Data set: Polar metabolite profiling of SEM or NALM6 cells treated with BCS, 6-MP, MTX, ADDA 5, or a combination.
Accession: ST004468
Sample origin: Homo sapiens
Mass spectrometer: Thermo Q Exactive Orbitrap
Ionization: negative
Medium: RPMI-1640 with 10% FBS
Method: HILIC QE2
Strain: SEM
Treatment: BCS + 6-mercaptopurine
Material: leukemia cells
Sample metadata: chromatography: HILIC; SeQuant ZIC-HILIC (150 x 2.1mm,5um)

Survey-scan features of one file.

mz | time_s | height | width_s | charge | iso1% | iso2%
164.040 | 490 | 1.8e5 | 4 | - | - | -
275.003 | 490 | 1.7e5 | 11 | - | - | -
165.068 | 490 | 1.7e5 | 6 | - | - | -
349.014 | 491 | 2.8e5 | 12 | - | - | -
335.024 | 492 | 3.9e5 | 7 | - | - | -
136.034 | 494 | 2.1e6 | 6 | - | - | -
336.062 | 497 | 2.4e6 | 4 | - | - | -
263.058 | 497 | 2.3e6 | 4 | - | - | -
316.991 | 497 | 2.2e6 | 9 | 1 | 11 | 8
341.019 | 497 | 1.9e6 | 10 | - | - | -
339.074 | 497 | 1.8e6 | 4 | 1 | 10 | 2
195.052 | 497 | 1.7e6 | 12 | - | - | -
291.084 | 497 | 1.4e6 | 10 | - | - | -
349.039 | 497 | 1.1e6 | 10 | 1 | 15 | -
261.062 | 497 | 1.1e6 | 3 | - | - | -
365.084 | 497 | 7.8e5 | 13 | - | - | -
329.073 | 497 | 7.7e5 | 4 | - | - | -
262.061 | 497 | 7.0e5 | 4 | - | - | -
155.001 | 497 | 5.4e5 | 6 | - | - | -
345.075 | 497 | 5.2e5 | 3 | - | - | -
487.040 | 497 | 5.2e5 | 3 | 1 | 15 | -
283.264 | 497 | 5.2e5 | 6 | - | - | -
249.062 | 497 | 5.1e5 | 3 | - | - | -
338.078 | 497 | 4.8e5 | 4 | - | - | -
293.069 | 497 | 4.2e5 | 3 | - | - | -
155.994 | 497 | 4.1e5 | 6 | - | - | -
305.024 | 497 | 4.0e5 | 3 | - | - | -
246.062 | 497 | 3.8e5 | 6 | - | - | -
371.029 | 497 | 3.7e5 | 4 | - | - | -
418.996 | 497 | 3.4e5 | 10 | - | - | -
515.035 | 497 | 3.1e5 | 3 | - | - | -
185.970 | 497 | 3.1e5 | 7 | - | - | -
234.062 | 497 | 3.0e5 | 11 | - | - | -
318.084 | 497 | 3.0e5 | 3 | - | - | -
343.034 | 497 | 3.0e5 | 9 | - | - | -
351.055 | 497 | 2.8e5 | 9 | - | - | -
353.019 | 497 | 2.5e5 | 6 | - | - | -
370.017 | 497 | 2.3e5 | 3 | - | - | -
351.003 | 497 | 2.1e5 | 4 | - | - | -
273.062 | 497 | 2.0e5 | 3 | - | - | -
375.086 | 497 | 1.9e5 | 12 | - | - | -
247.027 | 497 | 1.9e5 | 10 | - | - | -
125.026 | 497 | 1.8e5 | 7 | - | - | -
314.052 | 497 | 1.7e5 | 4 | - | - | -
262.018 | 497 | 1.6e5 | 12 | - | - | -
315.034 | 497 | 1.6e5 | 10 | - | - | -
459.045 | 498 | 2.9e5 | 10 | 1 | 49 | -
89.024 | 499 | 1.7e6 | 6 | - | - | -
160.993 | 499 | 1.3e6 | 6 | - | - | -
111.010 | 499 | 1.2e6 | 7 | - | - | -
143.000 | 499 | 5.7e5 | 7 | - | - | -
295.013 | 499 | 3.3e5 | 9 | - | - | -
121.031 | 499 | 2.3e5 | 9 | - | - | -
185.010 | 499 | 1.6e5 | 6 | - | - | -
279.041 | 500 | 1.8e5 | 6 | - | - | -
355.052 | 500 | 6.6e5 | 11 | - | - | -
229.987 | 500 | 5.0e5 | 4 | - | - | -
303.975 | 500 | 1.8e5 | 3 | - | - | -
279.069 | 501 | 1.8e5 | 6 | - | - | -
307.030 | 501 | 1.7e5 | 11 | - | - | -
281.057 | 503 | 6.9e5 | 10 | - | - | -
321.045 | 503 | 5.9e5 | 10 | - | - | -
664.120 | 503 | 5.1e5 | 9 | 1 | 26 | -
226.997 | 505 | 1.5e6 | 7 | - | - | -
363.038 | 505 | 1.3e6 | 5 | - | - | -
313.023 | 505 | 1.1e6 | 10 | - | - | -
277.057 | 505 | 9.9e5 | 6 | - | - | -
291.072 | 505 | 7.7e5 | 6 | - | - | -
320.063 | 505 | 7.2e5 | 6 | - | - | -
357.058 | 505 | 6.2e5 | 6 | 1 | 22 | -
348.058 | 505 | 5.9e5 | 6 | 1 | 23 | -
247.046 | 505 | 5.6e5 | 10 | - | - | -
323.062 | 505 | 5.5e5 | 6 | - | - | -
230.068 | 505 | 5.2e5 | 5 | - | - | -
263.041 | 505 | 4.4e5 | 4 | - | - | -
228.994 | 505 | 4.4e5 | 7 | - | - | -
249.025 | 505 | 4.2e5 | 4 | - | - | -
302.052 | 505 | 3.9e5 | 6 | - | - | -
259.057 | 505 | 3.8e5 | 5 | - | - | -
409.100 | 505 | 3.8e5 | 6 | - | - | -
316.068 | 505 | 3.8e5 | 6 | - | - | -
293.051 | 505 | 3.8e5 | 11 | - | - | -
365.054 | 505 | 3.6e5 | 19 | - | - | -
286.057 | 505 | 3.3e5 | 5 | - | - | -
273.073 | 505 | 3.2e5 | 7 | - | - | -
362.042 | 505 | 3.2e5 | 6 | - | - | -
342.022 | 505 | 3.2e5 | 7 | - | - | -
226.013 | 505 | 2.8e5 | 7 | - | - | -
380.986 | 505 | 2.4e5 | 6 | - | - | -
461.105 | 505 | 2.4e5 | 6 | - | - | -
126.021 | 505 | 2.1e5 | 9 | - | - | -
330.047 | 505 | 2.1e5 | 4 | - | - | -
352.058 | 505 | 2.0e5 | 10 | - | - | -
256.237 | 505 | 2.0e5 | 4 | - | - | -
352.070 | 505 | 2.0e5 | 6 | - | - | -
245.031 | 505 | 1.9e5 | 4 | - | - | -
356.110 | 505 | 1.9e5 | 10 | - | - | -
319.079 | 505 | 1.8e5 | 6 | - | - | -
248.078 | 505 | 1.8e5 | 8 | - | - | -
350.073 | 505 | 1.7e5 | 4 | - | - | -
289.029 | 505 | 1.7e5 | 6 | - | - | -
264.061 | 505 | 1.6e5 | 10 | - | - | -
347.063 | 505 | 1.6e5 | 4 | - | - | -
136.042 | 506 | 4.5e5 | 4 | - | - | -
306.052 | 509 | 2.6e6 | 4 | - | - | -
309.064 | 509 | 2.2e6 | 4 | 1 | 7 | 14
278.057 | 509 | 1.8e6 | 4 | - | - | -
263.058 | 509 | 6.8e5 | 3 | - | - | -
336.062 | 509 | 3.9e5 | 3 | - | - | -
277.038 | 509 | 1.9e5 | 3 | - | - | -
337.058 | 510 | 1.4e6 | 3 | 1 | 11 | 5
291.053 | 510 | 3.1e5 | 6 | - | - | -
330.047 | 510 | 2.4e5 | 4 | - | - | -
365.993 | 510 | 2.0e6 | 6 | 1 | 18 | 4
316.068 | 510 | 1.6e6 | 9 | 1 | 14 | 8
353.054 | 510 | 9.7e5 | 4 | 1 | 14 | 37
288.041 | 510 | 9.6e5 | 6 | - | - | -
262.057 | 510 | 9.4e5 | 7 | - | - | -
323.043 | 510 | 9.0e5 | 5 | 1 | 10 | -
348.058 | 510 | 8.3e5 | 8 | 1 | 14 | 35
174.042 | 510 | 8.3e5 | 10 | - | - | -
381.049 | 510 | 8.2e5 | 5 | 1 | 17 | -
263.041 | 510 | 7.4e5 | 4 | - | - | -
286.057 | 510 | 6.2e5 | 6 | - | - | -
321.047 | 510 | 5.6e5 | 11 | - | - | -
302.052 | 510 | 5.3e5 | 16 | - | - | -
362.054 | 510 | 4.3e5 | 6 | - | - | -
352.057 | 510 | 3.4e5 | 4 | - | - | -
357.058 | 510 | 3.3e5 | 6 | - | - | -
334.059 | 510 | 3.2e5 | 4 | - | - | -
276.073 | 510 | 3.2e5 | 4 | - | - | -
380.052 | 510 | 2.9e5 | 4 | - | - | -
378.049 | 510 | 2.8e5 | 6 | - | - | -
276.988 | 510 | 2.5e5 | 9 | - | - | -
449.106 | 510 | 2.4e5 | 4 | - | - | -
347.062 | 510 | 2.4e5 | 4 | - | - | -
364.069 | 510 | 2.2e5 | 3 | - | - | -
322.047 | 510 | 2.2e5 | 4 | - | - | -
291.009 | 510 | 2.0e5 | 9 | - | - | -
318.052 | 510 | 1.9e5 | 4 | - | - | -
383.065 | 510 | 1.9e5 | 2 | - | - | -
305.032 | 510 | 1.9e5 | 7 | - | - | -
255.063 | 510 | 1.8e5 | 7 | - | - | -
273.043 | 510 | 1.8e5 | 6 | - | - | -
378.998 | 510 | 1.7e5 | 7 | - | - | -
497.025 | 510 | 1.6e5 | 4 | - | - | -
249.025 | 512 | 9.0e5 | 11 | - | - | -
351.038 | 512 | 8.3e5 | 7 | 1 | 15 | -
358.040 | 512 | 3.6e5 | 8 | - | - | -
350.042 | 512 | 2.3e5 | 7 | - | - | -
335.061 | 512 | 2.0e5 | 12 | - | - | -
144.008 | 512 | 2.6e6 | 9 | - | - | -
138.021 | 512 | 2.3e6 | 43 | - | - | -
88.040 | 512 | 1.7e6 | 6 | - | - | -
316.036 | 512 | 7.3e5 | 7 | - | - | -
208.986 | 512 | 5.3e5 | 6 | - | - | -
80.965 | 512 | 4.3e5 | 6 | - | - | -
292.068 | 512 | 3.7e5 | 11 | - | - | -
124.000 | 512 | 3.5e5 | 4 | - | - | -
249.062 | 512 | 3.2e5 | 10 | - | - | -
202.037 | 512 | 3.0e5 | 10 | - | - | -
344.043 | 512 | 2.4e5 | 9 | - | - | -
182.010 | 513 | 2.4e6 | 10 | - | - | -
161.010 | 513 | 1.9e6 | 6 | - | - | -
88.004 | 513 | 1.9e6 | 12 | - | - | -
298.025 | 513 | 1.3e6 | 6 | - | - | -
235.046 | 513 | 1.2e6 | 8 | - | - | -
206.031 | 513 | 9.1e5 | 6 | - | - | -
160.026 | 513 | 8.6e5 | 7 | - | - | -
96.970 | 513 | 8.0e5 | 6 | - | - | -
319.048 | 513 | 7.6e5 | 6 | - | - | -
336.058 | 513 | 5.9e5 | 3 | - | - | -
119.036 | 513 | 5.7e5 | 6 | - | - | -
202.974 | 513 | 5.7e5 | 7 | - | - | -
375.998 | 513 | 5.4e5 | 6 | 1 | 12 | -
353.073 | 513 | 5.2e5 | 8 | 1 | 6 | -
333.028 | 513 | 4.9e5 | 5 | - | - | -
405.068 | 513 | 4.1e5 | 8 | - | - | -
389.053 | 513 | 3.7e5 | 7 | - | - | -
213.982 | 513 | 3.3e5 | 7 | - | - | -
373.078 | 513 | 3.2e5 | 8 | - | - | -
217.036 | 513 | 3.2e5 | 9 | - | - | -
466.084 | 513 | 3.1e5 | 7 | - | - | -
193.036 | 513 | 3.0e5 | 6 | - | - | -
435.059 | 513 | 2.9e5 | 7 | - | - | -
245.078 | 513 | 2.4e5 | 7 | - | - | -
258.062 | 513 | 2.3e5 | 4 | - | - | -
360.038 | 513 | 2.3e5 | 7 | - | - | -
285.049 | 513 | 2.1e5 | 7 | - | - | -
310.050 | 513 | 2.1e5 | 4 | - | - | -
265.057 | 513 | 2.0e5 | 7 | - | - | -
305.015 | 513 | 2.0e5 | 6 | - | - | -
447.059 | 513 | 1.9e5 | 4 | - | - | -
408.060 | 513 | 1.8e5 | 8 | - | - | -
350.073 | 513 | 1.8e5 | 6 | - | - | -
501.045 | 513 | 1.8e5 | 4 | - | - | -
269.011 | 513 | 1.7e5 | 4 | - | - | -
320.063 | 514 | 2.4e6 | 9 | 1 | 15 | 2
344.031 | 514 | 1.4e6 | 6 | - | - | -
362.042 | 514 | 1.3e6 | 9 | - | - | -
229.977 | 514 | 9.9e5 | 7 | - | - | -
409.044 | 514 | 9.0e5 | 7 | 1 | 31 | 16
390.049 | 514 | 6.7e5 | 7 | 1 | 29 | -
313.018 | 514 | 6.3e5 | 7 | 1 | 30 | 36
378.037 | 514 | 4.1e5 | 6 | - | - | -
283.987 | 514 | 2.9e5 | 7 | - | - | -
244.046 | 514 | 1.8e5 | 18 | - | - | -
379.033 | 515 | 1.8e6 | 6 | 1 | 10 | 11
182.989 | 515 | 1.8e6 | 6 | - | - | -
127.005 | 515 | 1.1e6 | 15 | - | - | -
148.023 | 515 | 8.9e5 | 12 | - | - | -
230.067 | 515 | 7.5e5 | 9 | - | - | -
301.037 | 515 | 4.5e5 | 6 | - | - | -
245.039 | 515 | 4.3e5 | 8 | - | - | -
86.001 | 515 | 4.0e5 | 16 | - | - | -
222.992 | 515 | 3.9e5 | 7 | - | - | -
140.985 | 515 | 3.5e5 | 12 | - | - | -
397.964 | 515 | 3.2e5 | 7 | - | - | -
303.036 | 515 | 3.0e5 | 4 | - | - | -
264.072 | 515 | 2.6e5 | 7 | - | - | -
379.069 | 515 | 2.5e5 | 9 | - | - | -
347.043 | 515 | 2.4e5 | 8 | - | - | -
343.030 | 515 | 2.3e5 | 7 | - | - | -
375.038 | 515 | 2.0e5 | 8 | - | - | -
495.081 | 515 | 1.9e5 | 4 | - | - | -
406.993 | 515 | 1.9e5 | 4 | - | - | -
417.049 | 515 | 1.8e5 | 3 | - | - | -
293.176 | 515 | 1.7e5 | 4 | - | - | -
293.040 | 516 | 4.6e5 | 6 | - | - | -
247.046 | 516 | 1.0e6 | 9 | - | - | -
384.051 | 516 | 5.7e5 | 9 | - | - | -
273.073 | 516 | 4.7e5 | 9 | - | - | -
406.044 | 516 | 4.4e5 | 6 | - | - | -
371.048 | 516 | 3.5e5 | 4 | - | - | -
405.029 | 516 | 3.2e5 | 6 | - | - | -
361.023 | 516 | 3.1e5 | 8 | - | - | -
232.047 | 516 | 2.8e5 | 3 | - | - | -
477.070 | 516 | 2.7e5 | 3 | - | - | -
362.994 | 516 | 2.4e5 | 9 | - | - | -
512.090 | 516 | 2.4e5 | 8 | - | - | -
297.023 | 516 | 2.2e5 | 7 | - | - | -
408.047 | 516 | 2.1e5 | 9 | - | - | -
257.030 | 516 | 2.0e5 | 4 | - | - | -
248.078 | 516 | 1.9e5 | 4 | - | - | -
298.999 | 516 | 1.8e5 | 4 | - | - | -
318.083 | 516 | 1.6e5 | 9 | - | - | -
83.014 | 518 | 2.2e6 | 9 | - | - | -
72.993 | 518 | 1.8e6 | 6 | - | - | -
72.017 | 518 | 1.7e6 | 6 | - | - | -
88.012 | 518 | 8.6e5 | 9 | - | - | -
260.992 | 518 | 7.8e5 | 4 | - | - | -
100.012 | 518 | 4.8e5 | 6 | - | - | -
283.026 | 518 | 1.9e5 | 3 | - | - | -
586.993 | 519 | 3.8e5 | 6 | - | - | -
145.027 | 519 | 8.1e5 | 9 | - | - | -
145.035 | 519 | 4.7e5 | 7 | - | - | -
304.068 | 519 | 2.8e5 | 8 | - | - | -
296.015 | 519 | 1.6e5 | 9 | - | - | -
145.062 | 521 | 2.4e6 | 9 | - | - | -
134.047 | 521 | 4.5e5 | 9 | - | - | -
98.967 | 521 | 3.6e5 | 12 | - | - | -
217.030 | 521 | 2.0e5 | 7 | - | - | -
244.023 | 521 | 1.9e5 | 6 | - | - | -
228.010 | 521 | 1.8e5 | 3 | - | - | -
281.028 | 522 | 2.3e5 | 10 | - | - | -
400.069 | 522 | 1.9e5 | 7 | - | - | -
226.997 | 522 | 2.7e6 | 11 | - | - | -
96.970 | 522 | 1.0e6 | 10 | - | - | -
231.052 | 522 | 9.8e5 | 12 | 1 | 18 | -
228.994 | 522 | 9.2e5 | 11 | - | - | -
401.066 | 522 | 8.4e5 | 4 | 1 | 17 | -
226.013 | 522 | 5.8e5 | 7 | - | - | -
515.089 | 522 | 4.2e5 | 6 | - | - | -
308.099 | 522 | 4.1e5 | 9 | - | - | -
393.079 | 522 | 3.9e5 | 7 | 1 | 19 | -
162.042 | 522 | 3.5e5 | 28 | - | - | -
506.981 | 522 | 3.2e5 | 15 | 1 | 38 | -
281.051 | 522 | 3.1e5 | 9 | - | - | -
249.062 | 522 | 3.0e5 | 9 | - | - | -
423.059 | 522 | 2.6e5 | 3 | - | - | -
366.971 | 522 | 2.3e5 | 19 | - | - | -
131.036 | 522 | 1.7e5 | 7 | - | - | -
246.025 | 522 | 1.7e5 | 4 | - | - | -
423.090 | 523 | 8.4e5 | 6 | 1 | 24 | -
395.084 | 523 | 2.4e5 | 12 | - | - | -
141.032 | 524 | 2.3e6 | 12 | - | - | -
144.971 | 524 | 8.8e5 | 6 | - | - | -
208.987 | 524 | 7.7e5 | 12 | - | - | -
371.046 | 524 | 3.1e5 | 12 | - | - | -
484.019 | 524 | 2.5e5 | 13 | - | - | -
155.001 | 524 | 2.3e5 | 7 | - | - | -
395.064 | 524 | 2.3e5 | 6 | - | - | -
183.007 | 524 | 2.0e5 | 6 | - | - | -
319.031 | 524 | 1.6e5 | 4 | - | - | -
229.036 | 524 | 1.6e5 | 4 | - | - | -
364.058 | 525 | 2.0e6 | 12 | - | - | -
323.062 | 525 | 1.4e6 | 19 | - | - | -
242.080 | 525 | 7.8e5 | 9 | - | - | -
319.048 | 525 | 4.0e5 | 19 | 1 | 25 | -
118.052 | 525 | 7.2e5 | 12 | - | - | -
123.021 | 525 | 3.5e5 | 13 | - | - | -
220.047 | 525 | 1.9e5 | 13 | - | - | -
122.026 | 525 | 1.9e5 | 25 | - | - | -
142.016 | 525 | 1.6e5 | 25 | - | - | -
139.986 | 527 | 6.5e5 | 16 | - | - | -
139.053 | 527 | 4.0e5 | 25 | - | - | -
123.063 | 527 | 3.7e5 | 12 | - | - | -
357.068 | 527 | 3.5e5 | 13 | - | - | -
213.982 | 527 | 3.5e5 | 29 | - | - | -
164.987 | 527 | 2.8e5 | 6 | - | - | -
374.089 | 527 | 2.3e5 | 9 | - | - | -
74.025 | 527 | 2.1e5 | 31 | - | - | -
309.064 | 528 | 2.7e6 | 16 | - | - | -
305.052 | 528 | 1.2e6 | 14 | - | - | -
375.086 | 528 | 7.6e5 | 9 | 1 | 22 | -
439.149 | 528 | 7.5e5 | 11 | - | - | -
234.062 | 528 | 7.2e5 | 13 | - | - | -
391.089 | 528 | 5.9e5 | 11 | 1 | 17 | -
432.061 | 528 | 1.9e5 | 15 | - | - | -
337.059 | 528 | 2.6e6 | 16 | 1 | 9 | -
257.981 | 528 | 1.7e6 | 25 | 1 | 12 | 18
211.002 | 528 | 1.2e6 | 12 | - | - | -
308.068 | 528 | 6.5e5 | 16 | 1 | 15 | 44
165.097 | 528 | 6.1e5 | 10 | - | - | -
336.063 | 528 | 5.7e5 | 18 | - | - | -
191.038 | 528 | 3.5e5 | 16 | - | - | -
352.058 | 528 | 3.2e5 | 13 | - | - | -
237.062 | 528 | 3.2e5 | 16 | - | - | -
292.074 | 528 | 3.1e5 | 9 | - | - | -
307.031 | 528 | 2.8e5 | 18 | - | - | -
223.000 | 528 | 2.6e5 | 7 | - | - | -
562.954 | 528 | 2.4e5 | 13 | - | - | -
83.025 | 528 | 1.8e5 | 12 | - | - | -
369.085 | 529 | 5.9e5 | 9 | 1 | 25 | -
94.981 | 529 | 1.9e6 | 12 | - | - | -
130.052 | 529 | 1.8e6 | 13 | 1 | 7 | -
311.062 | 529 | 1.7e6 | 12 | 1 | 16 | 6
75.009 | 529 | 1.2e6 | 22 | - | - | -
89.024 | 529 | 1.0e6 | 13 | - | - | -
171.008 | 529 | 9.0e5 | 12 | - | - | -
155.036 | 529 | 6.5e5 | 16 | - | - | -
124.000 | 529 | 4.4e5 | 34 | - | - | -
284.041 | 529 | 4.2e5 | 10 | 1 | 15 | -
422.144 | 529 | 2.9e5 | 8 | 1 | 20 | -
295.067 | 529 | 2.5e5 | 15 | - | - | -
173.046 | 529 | 2.3e5 | 13 | - | - | -
451.090 | 529 | 2.1e5 | 12 | - | - | -
368.089 | 529 | 1.8e5 | 9 | - | - | -
355.052 | 529 | 1.8e5 | 22 | - | - | -
317.050 | 529 | 1.8e5 | 13 | - | - | -
664.119 | 531 | 1.9e5 | 10 | 1 | 32 | -
125.026 | 531 | 1.3e6 | 16 | - | - | -
212.076 | 531 | 1.2e6 | 32 | - | - | -
215.057 | 531 | 7.1e5 | 16 | - | - | -
233.067 | 531 | 6.7e5 | 13 | - | - | -
353.071 | 531 | 6.4e5 | 10 | 1 | 18 | -
179.021 | 531 | 5.5e5 | 21 | - | - | -
287.041 | 531 | 4.7e5 | 18 | 1 | 17 | -
187.023 | 531 | 4.1e5 | 12 | - | - | -
251.078 | 531 | 3.1e5 | 16 | - | - | -
380.064 | 531 | 2.9e5 | 16 | 1 | 22 | -
469.101 | 531 | 2.7e5 | 14 | 1 | 30 | -
115.078 | 531 | 2.3e5 | 24 | - | - | -
197.023 | 531 | 2.1e5 | 12 | - | - | -
324.066 | 531 | 2.1e5 | 15 | - | - | -
246.062 | 531 | 2.0e5 | 21 | - | - | -
155.001 | 531 | 2.0e5 | 6 | - | - | -
353.089 | 531 | 1.6e5 | 7 | - | - | -
185.047 | 531 | 1.6e5 | 13 | - | - | -
373.045 | 532 | 3.1e5 | 10 | - | - | -
355.034 | 532 | 2.3e5 | 9 | - | - | -
291.072 | 532 | 1.5e6 | 25 | - | - | -
353.054 | 532 | 1.2e6 | 18 | 1 | 14 | -
80.965 | 532 | 7.4e5 | 31 | - | - | -
163.075 | 532 | 5.8e5 | 22 | - | - | -
143.036 | 532 | 5.6e5 | 16 | - | - | -
256.096 | 532 | 4.1e5 | 8 | - | - | -
294.083 | 532 | 3.6e5 | 11 | - | - | -
159.031 | 532 | 3.5e5 | 13 | - | - | -
318.096 | 532 | 2.9e5 | 9 | - | - | -
166.055 | 532 | 2.4e5 | 24 | - | - | -
118.016 | 532 | 2.3e5 | 25 | - | - | -
564.953 | 532 | 2.3e5 | 24 | - | - | -
172.026 | 532 | 2.2e5 | 22 | - | - | -
331.089 | 532 | 2.1e5 | 12 | - | - | -
167.006 | 532 | 1.9e5 | 24 | - | - | -
578.949 | 532 | 1.6e5 | 21 | - | - | -
252.034 | 534 | 2.5e5 | 15 | - | - | -
407.084 | 534 | 1.9e5 | 16 | - | - | -
280.029 | 534 | 4.7e5 | 14 | - | - | -
141.021 | 534 | 4.2e5 | 28 | - | - | -
137.026 | 534 | 2.3e5 | 24 | - | - | -
334.078 | 535 | 2.1e6 | 18 | 1 | 12 | 3
154.064 | 535 | 4.4e5 | 24 | - | - | -
377.054 | 535 | 4.3e5 | 11 | - | - | -
229.036 | 535 | 3.4e5 | 12 | - | - | -
276.073 | 535 | 3.4e5 | 26 | - | - | -
123.010 | 535 | 3.1e5 | 24 | - | - | -
364.070 | 535 | 2.2e5 | 14 | - | - | -
293.176 | 535 | 1.6e5 | 24 | - | - | -
